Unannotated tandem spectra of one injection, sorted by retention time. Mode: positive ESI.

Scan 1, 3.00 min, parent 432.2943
87.0477 (5),
89.0633 (100),
90.0665 (4),
107.0730 (6),
133.0905 (93),
134.0935 (7),
177.1181 (29),
178.1231 (4),
221.1461 (4),
231.0596 (6),
249.0720 (7),
415.2656 (13)

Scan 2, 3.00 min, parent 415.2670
87.0475 (6),
89.0631 (100),
133.0901 (57),
177.1196 (8),
225.1166 (10),
231.0603 (6),
239.1337 (21),
247.0351 (6),
249.0726 (6),
259.0956 (7),
277.1054 (6),
412.2937 (13),
413.2322 (7),
413.2978 (5)

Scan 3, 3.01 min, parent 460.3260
89.0632 (12),
133.0898 (14),
177.1176 (9),
213.0499 (16),
231.0602 (47),
233.0862 (9),
247.0931 (10),
249.0738 (57),
271.1243 (12),
287.0888 (42),
305.0996 (100),
306.1033 (13),
415.2642 (6),
440.1873 (9)

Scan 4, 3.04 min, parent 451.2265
164.1133 (6),
178.1296 (5),
181.0919 (3),
231.0626 (4),
233.0834 (6),
249.0694 (4),
265.1487 (7),
272.1575 (8),
277.1086 (4),
323.2067 (9),
393.2213 (26),
413.2442 (6),
449.2595 (4),
451.2294 (100)

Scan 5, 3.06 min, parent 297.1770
105.0380 (10),
126.0950 (6),
131.0055 (9),
145.0545 (12),
202.1154 (21),
215.0399 (8),
216.1279 (7),
217.0849 (11),
233.0546 (6),
235.0942 (8),
279.1630 (8),
281.1470 (7),
295.1635 (28),
297.1757 (100)

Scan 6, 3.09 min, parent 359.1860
105.0372 (18),
137.0654 (4),
163.0801 (25),
164.0853 (4),
181.0566 (6),
199.0702 (20),
215.0677 (10),
217.0819 (59),
218.0847 (3),
233.0770 (18),
235.0933 (100),
236.0965 (7)

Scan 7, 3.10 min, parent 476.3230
87.0476 (4),
89.0632 (73),
133.0905 (100),
134.0940 (4),
177.1174 (35),
221.1461 (6),
267.1653 (8),
459.2952 (18)

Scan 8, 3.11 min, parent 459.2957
87.0482 (5),
89.0633 (100),
90.0643 (4),
133.0909 (88),
134.0915 (3),
149.0640 (3),
177.1192 (26),
233.0831 (4),
235.0931 (4),
249.1204 (4),
457.2457 (3),
459.2908 (5)

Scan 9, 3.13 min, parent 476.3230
87.0468 (6),
89.0633 (88),
133.0905 (100),
134.0937 (11),
177.1183 (35),
183.0981 (7),
184.0813 (18),
221.1440 (6),
229.1066 (16),
233.0857 (9),
249.1199 (6),
265.1492 (8),
267.1666 (10),
459.2975 (11)

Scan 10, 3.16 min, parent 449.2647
86.1001 (12),
135.0728 (10),
140.1114 (12),
176.1142 (10),
178.1288 (100),
186.1189 (19),
194.1230 (23),
212.1362 (12),
254.1470 (16),
272.1583 (73),
273.1613 (9),
335.2068 (19),
395.2286 (26),
413.2431 (11)

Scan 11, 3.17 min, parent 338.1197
105.0365 (94),
121.0683 (62),
149.0625 (41),
173.0653 (41),
181.0564 (38),
191.0857 (45),
215.0322 (46),
217.1054 (78),
232.0787 (72),
277.1972 (46),
305.1991 (51),
323.1682 (41),
323.2083 (98),
338.1196 (100)

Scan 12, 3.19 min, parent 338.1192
105.0361 (28),
121.0690 (37),
125.0744 (41),
131.0043 (21),
136.0827 (29),
162.0993 (20),
209.1339 (57),
211.1529 (25),
261.1102 (25),
277.1955 (25),
319.1619 (46),
320.2304 (21),
336.2278 (21),
338.1191 (100)

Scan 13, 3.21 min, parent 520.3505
87.0478 (6),
89.0634 (67),
90.0666 (3),
133.0907 (100),
134.0941 (8),
175.1038 (4),
177.1180 (35),
221.1457 (6),
265.1733 (4),
337.1152 (5),
503.3227 (17),
504.3255 (4)

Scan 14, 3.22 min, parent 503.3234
87.0468 (8),
89.0635 (96),
90.0647 (5),
133.0901 (100),
134.0959 (7),
175.0995 (5),
177.1182 (20),
178.1207 (6),
221.1501 (3),
251.1315 (4),
261.1187 (6),
265.1109 (7),
265.1505 (18),
267.1655 (5)

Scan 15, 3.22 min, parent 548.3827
89.0635 (14),
124.0441 (18),
133.0904 (25),
177.1194 (9),
233.0871 (15),
265.1511 (13),
268.0896 (26),
286.1028 (9),
307.1623 (14),
323.1571 (19),
337.1165 (100),
338.1197 (18),
503.3181 (12),
548.3844 (19)

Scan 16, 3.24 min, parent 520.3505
87.0470 (7),
89.0628 (90),
103.0428 (8),
133.0909 (100),
134.0938 (10),
177.1191 (33),
265.1492 (10),
279.1642 (7),
283.1615 (7),
293.1434 (12),
295.1612 (8),
307.1625 (10),
337.1173 (9),
503.3244 (18)

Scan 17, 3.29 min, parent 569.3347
213.1302 (1),
249.1210 (15),
250.1244 (2),
293.1526 (1),
323.1569 (1),
569.3348 (100)

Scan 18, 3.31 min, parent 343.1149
95.0527 (4),
105.0375 (53),
123.0490 (5),
140.0524 (11),
153.0594 (10),
155.0762 (4),
163.0809 (60),
164.0840 (4),
171.0709 (4),
181.0559 (100),
182.0606 (11),
225.1176 (7),
245.0780 (5),
341.2057 (10)

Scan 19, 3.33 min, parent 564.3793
89.0633 (56),
133.0911 (100),
134.0941 (8),
177.1182 (45),
221.1465 (6),
249.1218 (19),
263.0888 (7),
267.1660 (20),
301.1069 (6),
319.1192 (27),
321.1396 (6),
323.1579 (11),
337.1166 (16),
547.3539 (14)

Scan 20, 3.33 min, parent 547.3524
89.0643 (26),
133.0907 (36),
245.0805 (12),
263.0908 (26),
267.1665 (74),
285.1419 (14),
301.1069 (26),
305.1479 (12),
307.1630 (34),
319.1187 (100),
320.1215 (12),
337.1180 (48),
338.1196 (10),
545.2842 (24)

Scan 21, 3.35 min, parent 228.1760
81.0744 (22),
95.0536 (26),
95.0897 (22),
97.0685 (31),
105.0388 (20),
105.0746 (25),
107.0902 (35),
109.0681 (25),
109.1051 (100),
119.0901 (20),
123.0854 (50),
133.1059 (34),
149.1374 (20),
151.1176 (90)

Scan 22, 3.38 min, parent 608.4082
87.0483 (6),
89.0637 (54),
133.0909 (100),
134.0951 (6),
175.1030 (5),
177.1189 (45),
221.1454 (9),
265.1739 (4),
267.1665 (62),
268.1697 (7),
365.1510 (9),
591.3812 (22),
592.3852 (7),
608.4089 (9)

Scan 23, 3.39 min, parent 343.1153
95.0535 (7),
105.0376 (97),
121.0709 (10),
135.0869 (7),
137.0645 (12),
140.0529 (9),
149.0286 (10),
153.0590 (7),
163.0821 (100),
164.0848 (8),
181.0566 (88),
182.0589 (10),
299.1053 (9),
341.2043 (6)

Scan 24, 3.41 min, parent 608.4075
89.0636 (31),
133.0912 (55),
134.0942 (6),
177.1188 (22),
221.1452 (6),
267.1670 (100),
268.1696 (14),
293.1472 (4),
363.1529 (5),
365.1506 (17),
365.2050 (4),
367.2212 (5),
591.3789 (14),
608.4069 (6)

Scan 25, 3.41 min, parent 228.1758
93.0741 (37),
95.0898 (36),
97.0693 (28),
105.0746 (28),
107.0894 (41),
109.0692 (22),
109.1056 (89),
121.1057 (23),
123.0848 (82),
123.1219 (26),
125.1012 (31),
133.1066 (56),
149.1380 (29),
151.1175 (100)

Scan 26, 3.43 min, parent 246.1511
79.0586 (32),
81.0738 (36),
83.0533 (15),
83.0896 (51),
91.0579 (13),
93.0740 (16),
97.1053 (100),
107.0891 (54),
121.0695 (22),
125.1008 (98),
135.0853 (21),
171.1083 (21),
189.1190 (40),
227.1346 (21)

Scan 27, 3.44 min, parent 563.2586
227.0675 (4),
245.0783 (12),
247.1034 (5),
263.0895 (19),
267.1664 (4),
301.1070 (34),
302.1099 (5),
319.1179 (100),
320.1212 (14),
337.1198 (3),
563.2587 (6)

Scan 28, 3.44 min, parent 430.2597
81.0739 (4),
99.0472 (5),
102.0952 (5),
115.0426 (11),
123.1223 (16),
159.0704 (26),
216.1311 (100),
217.1338 (10),
242.1458 (6),
245.0793 (5),
263.0902 (5),
301.1462 (5),
319.1170 (9),
430.2613 (11)

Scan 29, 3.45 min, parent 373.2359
105.0740 (12),
107.0895 (17),
109.1057 (21),
119.0902 (11),
121.1066 (19),
133.1055 (100),
134.1092 (20),
135.0850 (28),
135.1229 (29),
137.1017 (81),
149.0657 (35),
149.1375 (31),
175.1540 (21),
191.1492 (33)

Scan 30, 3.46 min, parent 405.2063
123.0491 (4),
131.0549 (5),
151.0798 (4),
161.0671 (4),
163.0819 (8),
167.0764 (100),
168.0802 (12),
175.0833 (4),
181.0932 (5),
193.0929 (14),
195.1091 (3),
201.0977 (3),
219.1127 (4),
405.2095 (4)

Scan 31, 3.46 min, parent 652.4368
87.0485 (5),
89.0639 (39),
131.0753 (5),
133.0911 (81),
134.0942 (5),
177.1191 (37),
221.1468 (8),
265.1758 (4),
307.1631 (5),
337.1174 (100),
338.1211 (20),
635.4095 (22),
636.4158 (6),
652.4391 (10)

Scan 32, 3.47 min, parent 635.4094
87.0470 (6),
89.0635 (78),
131.0754 (7),
133.0911 (100),
177.1186 (49),
291.1321 (15),
307.1628 (19),
319.1237 (8),
321.1425 (29),
323.1588 (34),
337.1177 (17),
351.1908 (21),
353.2038 (9),
365.1516 (9)

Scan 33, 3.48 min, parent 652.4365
89.0636 (20),
133.0910 (30),
177.1194 (13),
307.1630 (8),
337.1175 (100),
338.1202 (19),
635.4091 (6)

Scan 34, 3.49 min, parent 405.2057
105.0396 (7),
121.0707 (8),
123.0496 (7),
135.0855 (6),
149.0636 (7),
161.0660 (14),
163.0820 (12),
167.0768 (100),
179.0775 (8),
181.0901 (8),
187.0777 (9),
193.0939 (23),
219.1076 (7),
405.2085 (9)

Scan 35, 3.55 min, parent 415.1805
189.0499 (4),
209.0564 (5),
227.0685 (28),
245.0790 (89),
246.0822 (9),
263.0905 (100),
264.0929 (8),
281.1016 (9),
415.1801 (7)

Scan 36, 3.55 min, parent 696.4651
87.0477 (7),
89.0638 (56),
131.0757 (8),
133.0911 (100),
134.0939 (6),
177.1188 (37),
221.1448 (8),
341.1393 (6),
395.2165 (10),
509.2271 (7),
511.2410 (23),
679.4372 (18),
680.4390 (7),
696.4628 (18)

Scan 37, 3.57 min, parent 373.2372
95.0890 (12),
107.0902 (12),
109.1059 (72),
119.0899 (14),
123.0858 (11),
133.1062 (18),
135.1222 (100),
137.1017 (30),
149.1381 (11),
151.1188 (16),
151.1544 (25),
175.1557 (48),
193.1660 (70),
211.1776 (53)

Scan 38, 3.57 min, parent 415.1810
105.0384 (6),
167.0770 (5),
173.0679 (10),
189.0496 (6),
190.0700 (5),
205.0957 (9),
217.0937 (8),
227.0699 (36),
245.0789 (100),
246.0834 (17),
263.0905 (97),
264.0945 (11),
345.2270 (6),
415.1758 (6)

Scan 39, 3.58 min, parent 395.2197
109.1035 (2),
153.0964 (2),
193.1679 (3),
211.1049 (3),
215.0318 (3),
227.0664 (3),
245.0809 (7),
263.0891 (6),
273.1333 (2),
375.2249 (3),
376.2296 (4),
377.2177 (3),
393.2081 (9),
395.2196 (100)

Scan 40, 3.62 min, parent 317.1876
105.0380 (28),
107.0537 (100),
108.0569 (6),
121.0690 (3),
133.0703 (25),
145.0716 (7),
147.0861 (11),
149.0658 (68),
150.0689 (8),
161.1033 (3),
187.1201 (8)

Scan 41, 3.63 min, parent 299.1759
70.0691 (5),
107.0533 (100),
133.0702 (15),
135.0851 (9),
145.0719 (5),
147.0829 (6),
149.0682 (5),
187.1189 (7),
209.1268 (11),
211.0833 (10),
231.0980 (8),
233.1059 (5),
237.1027 (9),
249.1126 (17)

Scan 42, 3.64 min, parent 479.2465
107.0537 (100),
108.0555 (7),
121.0694 (4),
133.0700 (31),
145.0697 (5),
147.0862 (15),
149.0656 (8),
161.1039 (6),
173.0678 (5),
187.1187 (26),
188.1224 (4),
233.0903 (4),
267.1697 (4),
281.1646 (14)

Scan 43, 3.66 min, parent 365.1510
105.0359 (22),
121.0731 (16),
124.0837 (14),
149.0986 (18),
156.1451 (24),
167.0778 (22),
183.1561 (19),
215.0314 (15),
345.1996 (19),
347.1969 (16),
349.2163 (25),
362.2477 (17),
363.2027 (53),
365.1522 (100)

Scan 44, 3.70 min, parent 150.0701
77.0431 (21),
95.0541 (28),
105.0399 (100),
106.0435 (8)

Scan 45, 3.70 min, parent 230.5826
77.0432 (6),
95.0538 (11),
105.0389 (100),
106.0422 (11),
149.0671 (56),
150.0703 (8),
160.9985 (12),
163.0359 (5),
179.0099 (29),
181.0466 (4),
197.0211 (50),
198.0241 (4),
215.0325 (80),
216.0357 (6)

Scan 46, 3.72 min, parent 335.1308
105.0387 (90),
145.0241 (9),
149.0668 (19),
160.9985 (9),
163.0353 (21),
179.0098 (21),
181.0464 (15),
197.0213 (39),
207.0632 (15),
215.0325 (62),
225.0745 (10),
230.0809 (100),
267.0664 (35),
285.0776 (55)

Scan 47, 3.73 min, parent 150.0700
77.0433 (21),
95.0539 (31),
105.0400 (100),
106.0434 (8)

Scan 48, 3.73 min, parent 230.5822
77.0436 (6),
95.0542 (11),
105.0390 (100),
106.0427 (10),
149.0666 (53),
150.0695 (7),
160.9986 (12),
163.0348 (6),
179.0100 (29),
181.0470 (4),
197.0214 (55),
198.0250 (4),
215.0326 (80),
216.0359 (9)

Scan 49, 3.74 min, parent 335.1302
105.0386 (95),
145.0236 (9),
149.0665 (25),
160.9983 (10),
163.0354 (21),
179.0095 (20),
181.0461 (17),
197.0213 (40),
207.0634 (14),
215.0325 (67),
225.0747 (11),
230.0807 (100),
267.0662 (36),
285.0775 (54)

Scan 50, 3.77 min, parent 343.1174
105.0383 (100),
106.0422 (6),
109.0695 (6),
109.1047 (5),
121.0706 (5),
125.0660 (5),
149.0659 (11),
163.0825 (72),
164.0837 (6),
181.0585 (18),
209.1275 (4),
215.0311 (5),
230.0784 (5),
283.0372 (7)

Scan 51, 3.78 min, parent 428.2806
73.0332 (25),
80.0585 (20),
87.0496 (12),
89.0639 (100),
102.0726 (22),
105.0373 (18),
121.0705 (8),
124.0847 (15),
133.0916 (58),
177.1202 (12),
233.0886 (52),
425.2661 (14),
426.2470 (9),
426.2961 (9)

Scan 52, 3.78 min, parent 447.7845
89.0640 (100),
102.0718 (14),
105.0375 (12),
133.0916 (83),
144.0837 (20),
166.0966 (14),
177.1206 (46),
233.0850 (40),
234.0885 (19),
235.0959 (17),
251.0895 (30),
262.1356 (12),
277.1089 (21),
365.1602 (11)

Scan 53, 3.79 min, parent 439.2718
73.0326 (4),
89.0637 (29),
102.0724 (3),
105.0378 (5),
133.0917 (31),
177.1196 (10),
231.1086 (12),
233.0882 (100),
234.0910 (4),
239.0083 (4),
283.0389 (6),
301.1083 (5),
437.2334 (9),
437.2690 (14)

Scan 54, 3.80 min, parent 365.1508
119.0923 (15),
163.1196 (16),
215.0301 (15),
229.0787 (16),
247.0961 (29),
249.1575 (16),
251.1384 (66),
301.1062 (18),
309.1815 (19),
347.1938 (26),
349.2151 (98),
363.1655 (21),
363.1934 (37),
365.1538 (100)

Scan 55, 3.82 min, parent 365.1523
167.0773 (8),
249.1534 (8),
251.1367 (100),
252.1376 (9),
265.1520 (8),
285.0766 (7),
291.1708 (10),
293.1476 (17),
301.1104 (9),
309.1800 (10),
349.2113 (35),
350.2149 (8),
363.1960 (23),
365.1555 (34)

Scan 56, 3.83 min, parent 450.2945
73.0327 (23),
80.0584 (14),
87.0479 (10),
89.0638 (100),
102.0719 (38),
124.0862 (30),
133.0909 (68),
149.0662 (10),
177.1196 (24),
233.0871 (18),
257.0824 (19),
275.0930 (35),
285.0755 (12),
447.2606 (10)

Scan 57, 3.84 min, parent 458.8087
73.0323 (11),
80.0576 (12),
87.0493 (11),
89.0634 (100),
102.0737 (12),
133.0917 (83),
149.0650 (9),
177.1192 (30),
233.0885 (52),
249.1560 (11),
251.1728 (9),
263.0908 (16),
456.2741 (10),
457.2551 (11)

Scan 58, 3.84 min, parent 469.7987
89.0636 (72),
133.0920 (100),
144.0809 (20),
149.0664 (14),
177.1199 (51),
207.0646 (13),
221.1473 (11),
233.0875 (14),
261.1241 (13),
277.1098 (15),
285.1699 (11),
344.1866 (45),
345.1897 (36),
467.2810 (68)

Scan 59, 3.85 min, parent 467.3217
73.0339 (4),
89.0635 (14),
102.0739 (4),
131.0910 (7),
133.0923 (26),
177.1195 (10),
197.0231 (4),
215.0320 (5),
271.1520 (9),
285.1724 (19),
343.1791 (17),
344.1871 (100),
345.1889 (25),
465.2687 (15)

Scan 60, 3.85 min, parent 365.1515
105.0396 (16),
149.0671 (20),
149.1013 (14),
179.0089 (26),
197.0198 (52),
215.0318 (70),
251.1359 (100),
252.1338 (15),
267.0656 (15),
285.0751 (20),
293.1477 (29),
349.2135 (37),
363.1956 (15),
365.1529 (79)

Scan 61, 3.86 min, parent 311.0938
92.0538 (20),
108.0491 (37),
127.0555 (4),
141.0592 (4),
154.0677 (11),
155.0753 (8),
156.0179 (42),
156.0834 (100),
157.0862 (6),
173.0653 (8),
218.0319 (8),
230.0889 (4),
245.1137 (12),
311.0939 (19)

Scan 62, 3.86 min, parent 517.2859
103.0432 (14),
109.1058 (59),
119.0909 (18),
127.0446 (33),
133.1067 (24),
135.1222 (99),
137.1022 (26),
145.0561 (18),
151.1544 (19),
175.1554 (59),
193.1664 (100),
194.1709 (16),
211.1784 (86),
305.1488 (13)

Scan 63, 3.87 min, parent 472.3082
73.0329 (18),
80.0589 (17),
87.0494 (12),
89.0642 (100),
102.0723 (39),
124.0858 (26),
133.0913 (100),
177.1212 (33),
233.0885 (21),
263.1346 (10),
265.1529 (12),
345.1941 (14),
469.2662 (10),
469.2985 (10)

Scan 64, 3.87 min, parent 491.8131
89.0642 (60),
102.0726 (9),
124.0855 (12),
133.0918 (100),
134.0944 (8),
144.0834 (23),
166.0965 (11),
177.1195 (42),
218.1104 (8),
221.1466 (13),
233.0822 (10),
240.1244 (9),
277.1083 (8),
469.2639 (7)

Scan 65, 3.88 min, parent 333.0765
105.0380 (30),
149.0660 (100),
150.0690 (12),
215.0313 (5),
333.0763 (5)

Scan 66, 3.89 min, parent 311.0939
92.0538 (24),
108.0492 (40),
110.0648 (4),
141.0593 (4),
154.0678 (11),
155.0753 (8),
156.0182 (39),
156.0836 (100),
157.0861 (6),
173.0658 (8),
218.0321 (8),
230.0892 (4),
245.1139 (11),
311.0943 (16)

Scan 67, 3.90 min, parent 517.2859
89.0631 (20),
109.1056 (51),
127.0443 (35),
133.0927 (24),
133.1063 (31),
135.1230 (94),
137.1022 (41),
151.1187 (16),
151.1539 (17),
175.1557 (54),
193.1666 (100),
194.1684 (19),
211.1788 (93),
305.1488 (28)

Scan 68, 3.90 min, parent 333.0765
105.0380 (30),
149.0662 (100),
150.0695 (9),
181.0555 (5),
215.0327 (3),
255.1244 (3)

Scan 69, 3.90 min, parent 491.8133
73.0319 (18),
80.0590 (24),
87.0479 (11),
89.0639 (91),
90.0680 (9),
102.0719 (31),
124.0872 (30),
133.0925 (100),
149.0661 (8),
177.1192 (26),
233.0884 (9),
279.1704 (9),
283.1622 (12),
489.2854 (14)

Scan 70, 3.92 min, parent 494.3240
73.0321 (12),
80.0585 (19),
87.0490 (19),
89.0637 (97),
102.0726 (30),
124.0862 (24),
133.0917 (100),
155.1073 (12),
177.1190 (30),
233.0900 (14),
267.0651 (14),
283.1661 (13),
285.0773 (21),
491.2838 (11)

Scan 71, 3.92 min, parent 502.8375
80.0579 (9),
87.0487 (11),
89.0642 (88),
102.0721 (16),
124.0867 (17),
133.0918 (100),
134.0961 (8),
144.0846 (13),
146.1011 (8),
177.1203 (42),
221.1484 (8),
233.0941 (7),
285.0761 (10),
501.2798 (9)

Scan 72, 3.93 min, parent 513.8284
89.0639 (55),
109.1063 (47),
119.0912 (17),
127.0443 (25),
133.0921 (67),
135.1228 (86),
137.1018 (23),
144.0834 (24),
151.1548 (24),
166.0982 (13),
175.1558 (51),
177.1200 (36),
193.1669 (86),
211.1788 (100)

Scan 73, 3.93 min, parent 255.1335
95.0543 (3),
105.0388 (72),
106.0411 (5),
121.0346 (11),
123.0854 (4),
141.0993 (4),
149.0663 (100),
150.0679 (6),
151.0851 (5),
163.0800 (4),
169.0926 (5),
179.0812 (3),
215.0328 (5)

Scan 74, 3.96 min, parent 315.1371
105.0386 (35),
107.0548 (11),
149.0665 (100),
150.0690 (7)

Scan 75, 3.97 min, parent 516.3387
73.0330 (16),
87.0482 (21),
89.0648 (94),
102.0735 (33),
109.1068 (23),
127.0435 (19),
133.0924 (100),
135.1226 (39),
175.1553 (23),
177.1191 (30),
193.1678 (42),
211.1791 (51),
305.1487 (75),
318.1859 (15)

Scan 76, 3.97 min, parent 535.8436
80.0584 (9),
87.0477 (13),
89.0649 (83),
102.0725 (16),
133.0923 (100),
144.0841 (31),
155.1090 (14),
166.0989 (15),
177.1198 (45),
188.1117 (10),
221.1466 (19),
277.1099 (11),
337.1185 (18),
533.3128 (11)

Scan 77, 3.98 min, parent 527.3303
87.0489 (18),
89.0648 (83),
102.0727 (24),
124.0864 (21),
131.0794 (12),
133.0933 (100),
144.0850 (18),
155.1056 (16),
177.1201 (61),
181.0556 (12),
221.1495 (14),
259.0970 (9),
277.1056 (9),
525.3191 (20)

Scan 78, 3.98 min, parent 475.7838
89.0642 (28),
99.0507 (11),
124.0845 (8),
133.0924 (31),
145.0564 (100),
166.0978 (7),
174.0806 (7),
177.1206 (26),
233.0864 (27),
265.1515 (15),
266.1509 (18),
267.1715 (20),
277.1098 (8),
473.2547 (7)

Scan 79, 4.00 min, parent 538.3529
73.0329 (11),
80.0591 (14),
87.0493 (12),
89.0646 (68),
90.0682 (7),
102.0726 (23),
124.0859 (21),
133.0923 (100),
134.0964 (8),
146.1003 (8),
155.1073 (11),
177.1197 (21),
337.1211 (18),
535.3146 (15)

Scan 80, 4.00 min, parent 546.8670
89.0641 (33),
102.0726 (6),
124.0869 (6),
133.0920 (42),
144.0835 (5),
155.1071 (4),
177.1205 (21),
233.0895 (14),
335.1963 (3),
337.1199 (100),
338.1228 (17)

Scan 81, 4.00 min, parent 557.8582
87.0482 (8),
89.0644 (71),
102.0730 (9),
124.0877 (12),
133.0921 (100),
134.0958 (11),
144.0839 (38),
155.1056 (8),
166.0987 (26),
177.1199 (58),
188.1119 (11),
221.1485 (17),
259.0976 (10),
277.1095 (20)

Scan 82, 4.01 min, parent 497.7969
89.0644 (32),
99.0497 (8),
101.0278 (5),
124.0872 (6),
133.0919 (41),
144.0836 (9),
145.0562 (100),
146.0605 (6),
166.0980 (6),
174.0781 (7),
177.1203 (26),
196.0936 (6),
277.1077 (6),
495.2828 (5)

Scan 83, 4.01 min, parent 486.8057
89.0643 (26),
99.0485 (12),
101.0290 (6),
102.0734 (7),
124.0887 (7),
133.0919 (31),
145.0559 (100),
155.1079 (5),
177.1203 (12),
233.0878 (5),
261.1209 (6),
277.1061 (6),
277.1512 (8),
279.1711 (6)

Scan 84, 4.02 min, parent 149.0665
77.0430 (26),
95.0538 (42),
96.0568 (4),
105.0394 (100),
106.0457 (5),
149.0654 (18)

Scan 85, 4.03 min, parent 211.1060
77.0436 (3),
95.0541 (10),
105.0386 (100),
106.0433 (5),
149.0667 (47),
150.0692 (4)

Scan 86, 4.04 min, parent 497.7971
73.0318 (14),
80.0588 (9),
89.0642 (41),
99.0479 (9),
102.0725 (22),
124.0861 (23),
133.0917 (60),
145.0562 (100),
155.1051 (9),
177.1208 (30),
233.0875 (8),
285.0795 (9),
495.2805 (13),
495.3159 (10)

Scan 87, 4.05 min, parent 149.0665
77.0430 (28),
95.0533 (25),
105.0404 (100),
106.0443 (6),
149.0663 (15)

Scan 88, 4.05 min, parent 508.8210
87.0494 (6),
89.0644 (27),
99.0495 (11),
101.0281 (6),
102.0722 (12),
124.0868 (9),
133.0922 (42),
144.0835 (5),
145.0562 (100),
146.0597 (9),
146.1013 (6),
177.1197 (21),
233.1089 (6),
507.2859 (11)

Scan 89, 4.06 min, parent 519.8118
89.0648 (27),
99.0480 (14),
102.0725 (7),
133.0921 (42),
144.0845 (16),
145.0560 (100),
146.0589 (6),
166.0965 (6),
174.0822 (8),
177.1203 (23),
196.0949 (5),
233.1117 (7),
246.1052 (7),
435.2709 (11)

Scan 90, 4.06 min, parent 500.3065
73.0335 (10),
80.0583 (15),
89.0646 (47),
99.0489 (20),
101.0301 (7),
102.0731 (23),
124.0875 (9),
133.0913 (41),
145.0564 (100),
146.0611 (7),
146.1018 (8),
155.1071 (8),
177.1205 (16),
233.0874 (13)

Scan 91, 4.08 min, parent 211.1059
77.0436 (7),
95.0537 (10),
105.0388 (100),
106.0422 (8),
149.0664 (46)

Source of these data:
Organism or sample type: Homo sapiens
MS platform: maXis
Study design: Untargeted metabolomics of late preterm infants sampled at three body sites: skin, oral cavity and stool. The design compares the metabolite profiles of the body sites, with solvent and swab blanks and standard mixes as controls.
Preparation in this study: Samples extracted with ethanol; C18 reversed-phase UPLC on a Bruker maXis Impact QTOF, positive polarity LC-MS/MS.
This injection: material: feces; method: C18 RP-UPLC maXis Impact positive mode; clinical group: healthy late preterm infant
